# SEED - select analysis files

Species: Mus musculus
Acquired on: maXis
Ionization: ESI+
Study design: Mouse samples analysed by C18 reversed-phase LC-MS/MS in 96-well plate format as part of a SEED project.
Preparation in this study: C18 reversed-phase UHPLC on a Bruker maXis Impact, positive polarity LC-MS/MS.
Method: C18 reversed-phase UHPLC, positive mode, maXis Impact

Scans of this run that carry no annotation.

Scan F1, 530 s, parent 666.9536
• 87.046 → 100
• 158.967 → 19
• 203.124 → 18
• 226.955 → 22
• 646.427 → 23
• 646.929 → 62
• 663.460 → 38
• 664.483 → 19

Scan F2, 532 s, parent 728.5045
• 117.092 → 12
• 175.137 → 7
• 233.176 → 6
• 522.781 → 5
• 725.155 → 7
• 725.456 → 5
• 725.507 → 5
• 728.498 → 100

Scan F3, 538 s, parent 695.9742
• 87.045 → 100
• 203.127 → 29
• 216.924 → 34
• 417.249 → 24
• 675.466 → 24
• 675.948 → 22

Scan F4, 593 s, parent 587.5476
• 587.429 → 4
• 587.548 → 100

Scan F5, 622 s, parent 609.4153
• 90.977 → 5
• 344.828 → 4
• 389.256 → 5
• 447.297 → 7
• 505.336 → 5
• 609.416 → 100

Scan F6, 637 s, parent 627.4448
• 90.977 → 77
• 117.092 → 44
• 158.966 → 66
• 175.128 → 64
• 216.925 → 60
• 226.951 → 95
• 331.206 → 50
• 371.243 → 42
• 380.249 → 51
• 389.251 → 38
• 409.269 → 35
• 438.302 → 58
• 447.291 → 100
• 448.295 → 41
• 496.326 → 64
• 505.339 → 57
• 506.334 → 45
• 563.373 → 86
• 603.418 → 37
• 621.408 → 64
• 622.431 → 48
• 624.041 → 88
• 625.427 → 52

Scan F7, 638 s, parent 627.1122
• 90.978 → 26
• 117.090 → 26
• 158.964 → 36
• 175.133 → 32
• 186.123 → 17
• 216.924 → 25
• 226.950 → 100
• 240.917 → 21
• 371.247 → 30
• 380.249 → 22
• 389.252 → 62
• 409.275 → 21
• 438.288 → 25
• 447.294 → 74
• 467.808 → 24
• 496.328 → 36
• 496.833 → 18
• 505.334 → 22
• 563.380 → 41
• 621.421 → 46
• 622.423 → 24
• 624.032 → 31
• 625.311 → 17

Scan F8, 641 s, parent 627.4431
• 90.979 → 55
• 117.090 → 30
• 157.107 → 46
• 158.965 → 85
• 175.131 → 42
• 186.123 → 58
• 216.922 → 67
• 226.951 → 100
• 233.176 → 41
• 389.254 → 41
• 409.767 → 37
• 438.291 → 50
• 447.291 → 70
• 505.335 → 74
• 563.377 → 41
• 621.419 → 82
• 624.036 → 34
• 625.400 → 36

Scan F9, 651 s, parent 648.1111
• 99.080 → 3
• 117.092 → 4
• 126.047 → 3
• 158.965 → 4
• 186.125 → 3
• 216.921 → 3
• 226.950 → 4
• 342.223 → 2
• 380.243 → 4
• 389.250 → 9
• 409.269 → 4
• 438.278 → 3
• 447.296 → 6
• 467.312 → 6
• 505.338 → 5
• 506.335 → 4
• 554.375 → 3
• 563.376 → 4
• 621.420 → 3
• 646.435 → 4
• 648.109 → 100

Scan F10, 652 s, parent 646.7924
• 81.032 → 34
• 87.046 → 29
• 99.082 → 50
• 117.091 → 36
• 157.121 → 28
• 175.132 → 37
• 186.127 → 30
• 216.922 → 41
• 226.951 → 100
• 342.223 → 32
• 380.244 → 49
• 380.750 → 28
• 389.251 → 58
• 409.266 → 43
• 438.287 → 38
• 447.293 → 84
• 448.292 → 30
• 467.310 → 51
• 496.333 → 66
• 496.831 → 34
• 505.336 → 84
• 506.349 → 28
• 563.381 → 60
• 621.420 → 55
• 622.424 → 38

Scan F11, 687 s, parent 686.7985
• 87.045 → 8
• 90.979 → 5
• 117.093 → 8
• 157.125 → 5
• 158.965 → 9
• 175.135 → 4
• 216.920 → 3
• 226.950 → 10
• 389.247 → 4
• 409.264 → 10
• 438.286 → 6
• 438.787 → 4
• 447.293 → 9
• 467.314 → 6
• 496.330 → 4
• 505.331 → 6
• 525.355 → 4
• 554.377 → 4
• 563.381 → 4
• 621.414 → 4
• 667.801 → 3
• 671.454 → 4
• 679.460 → 5
• 684.446 → 3
• 684.965 → 4
• 686.802 → 100

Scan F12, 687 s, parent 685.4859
• 158.964 → 67
• 175.135 → 53
• 186.128 → 44
• 226.952 → 79
• 351.227 → 41
• 389.251 → 82
• 409.269 → 48
• 417.248 → 45
• 438.286 → 82
• 438.791 → 68
• 447.298 → 100
• 467.304 → 62
• 496.828 → 41
• 505.339 → 89
• 525.342 → 47
• 563.384 → 49
• 621.416 → 55
• 671.115 → 43
• 679.459 → 70
• 680.465 → 40

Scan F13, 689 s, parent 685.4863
• 87.045 → 69
• 90.976 → 37
• 117.093 → 57
• 157.101 → 49
• 158.961 → 42
• 175.131 → 46
• 203.128 → 50
• 226.950 → 100
• 331.217 → 37
• 351.223 → 46
• 389.253 → 38
• 409.264 → 56
• 409.771 → 43
• 438.793 → 51
• 447.291 → 35
• 467.306 → 77
• 467.824 → 49
• 505.342 → 43
• 525.363 → 40
• 525.861 → 42
• 563.377 → 65
• 603.413 → 38
• 621.416 → 81
• 671.461 → 39
• 679.482 → 36
• 680.464 → 50

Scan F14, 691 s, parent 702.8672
• 90.976 → 7
• 158.962 → 28
• 226.951 → 100
• 227.956 → 5
• 362.927 → 12
• 700.811 → 4

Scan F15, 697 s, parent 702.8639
• 90.981 → 4
• 99.084 → 4
• 158.965 → 18
• 226.951 → 100
• 294.944 → 6
• 362.927 → 10
• 699.960 → 4

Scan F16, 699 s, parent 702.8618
• 90.976 → 8
• 117.091 → 5
• 129.990 → 4
• 158.963 → 21
• 226.951 → 100
• 227.954 → 5
• 294.941 → 7
• 362.924 → 10
• 430.911 → 4

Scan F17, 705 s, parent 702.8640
• 87.045 → 12
• 90.977 → 9
• 158.964 → 35
• 226.952 → 100
• 294.937 → 6
• 362.928 → 11
• 430.907 → 6
• 699.459 → 5

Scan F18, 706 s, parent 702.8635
• 90.978 → 9
• 158.963 → 31
• 226.952 → 100
• 227.955 → 7
• 294.940 → 6
• 298.971 → 5
• 362.925 → 10
• 430.914 → 7
• 447.294 → 6
• 467.311 → 5
• 699.456 → 5

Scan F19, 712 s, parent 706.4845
• 87.044 → 5
• 90.979 → 6
• 99.082 → 3
• 117.092 → 3
• 158.964 → 9
• 162.997 → 3
• 186.124 → 3
• 226.950 → 34
• 261.169 → 4
• 294.936 → 3
• 298.970 → 6
• 380.251 → 4
• 389.246 → 4
• 409.269 → 4
• 438.287 → 4
• 438.787 → 3
• 447.296 → 4
• 467.303 → 4
• 467.812 → 4
• 496.333 → 4
• 505.336 → 3
• 525.353 → 3
• 554.366 → 3
• 563.376 → 3
• 679.457 → 3
• 686.825 → 3
• 704.466 → 3
• 706.486 → 100

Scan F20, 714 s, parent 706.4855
• 81.033 → 2
• 87.043 → 3
• 90.976 → 2
• 158.965 → 6
• 162.998 → 3
• 186.123 → 3
• 226.951 → 19
• 230.984 → 3
• 362.924 → 2
• 380.246 → 4
• 389.258 → 4
• 409.266 → 5
• 438.290 → 4
• 447.294 → 4
• 448.297 → 3
• 467.307 → 4
• 467.812 → 3
• 496.330 → 3
• 496.826 → 3
• 505.340 → 3
• 525.353 → 5
• 525.849 → 3
• 563.391 → 3
• 621.424 → 3
• 679.457 → 4
• 680.463 → 2
• 690.465 → 2
• 706.485 → 100

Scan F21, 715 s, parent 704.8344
• 81.032 → 4
• 90.978 → 7
• 158.964 → 29
• 162.998 → 5
• 186.127 → 5
• 226.951 → 100
• 227.954 → 6
• 294.941 → 10
• 313.198 → 5
• 351.223 → 6
• 362.923 → 14
• 380.251 → 5
• 409.268 → 6
• 438.295 → 10
• 447.295 → 7
• 467.312 → 6
• 467.820 → 6
• 496.326 → 7
• 505.340 → 6
• 525.356 → 6
• 563.382 → 4
• 621.415 → 5
• 679.461 → 9
• 680.461 → 4
• 690.454 → 4

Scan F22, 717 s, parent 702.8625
• 90.978 → 10
• 99.084 → 4
• 117.090 → 9
• 158.964 → 24
• 226.952 → 100
• 255.159 → 4
• 294.937 → 5
• 298.973 → 5
• 313.194 → 6
• 351.226 → 5
• 362.930 → 8
• 371.241 → 5
• 389.249 → 5
• 409.275 → 8
• 409.763 → 4
• 430.920 → 6
• 438.290 → 8
• 438.783 → 4
• 439.296 → 5
• 447.295 → 6
• 467.311 → 10
• 496.330 → 9
• 505.339 → 8
• 554.383 → 7
• 563.372 → 8
• 621.423 → 4
• 679.463 → 6
• 699.461 → 6

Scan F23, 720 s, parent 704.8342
• 87.044 → 4
• 90.976 → 7
• 117.092 → 8
• 158.964 → 32
• 175.133 → 8
• 226.951 → 100
• 227.958 → 4
• 294.935 → 7
• 298.971 → 5
• 322.209 → 5
• 362.929 → 11
• 371.229 → 5
• 389.246 → 6
• 409.266 → 7
• 438.787 → 4
• 447.293 → 9
• 467.312 → 9
• 467.810 → 8
• 496.337 → 5
• 496.828 → 5
• 505.330 → 9
• 525.354 → 9
• 554.368 → 4
• 563.376 → 8
• 621.418 → 8
• 679.449 → 8
• 680.465 → 6

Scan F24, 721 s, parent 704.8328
• 87.046 → 6
• 90.978 → 12
• 117.091 → 15
• 157.107 → 5
• 158.965 → 26
• 226.950 → 100
• 294.929 → 5
• 298.972 → 8
• 313.197 → 6
• 331.211 → 5
• 362.924 → 12
• 380.250 → 4
• 389.251 → 8
• 409.272 → 10
• 438.287 → 10
• 438.786 → 8
• 447.290 → 15
• 467.306 → 16
• 467.809 → 10
• 496.333 → 12
• 505.330 → 11
• 506.338 → 5
• 525.354 → 6
• 554.384 → 5
• 563.375 → 11
• 621.424 → 15
• 679.458 → 8
• 680.472 → 6
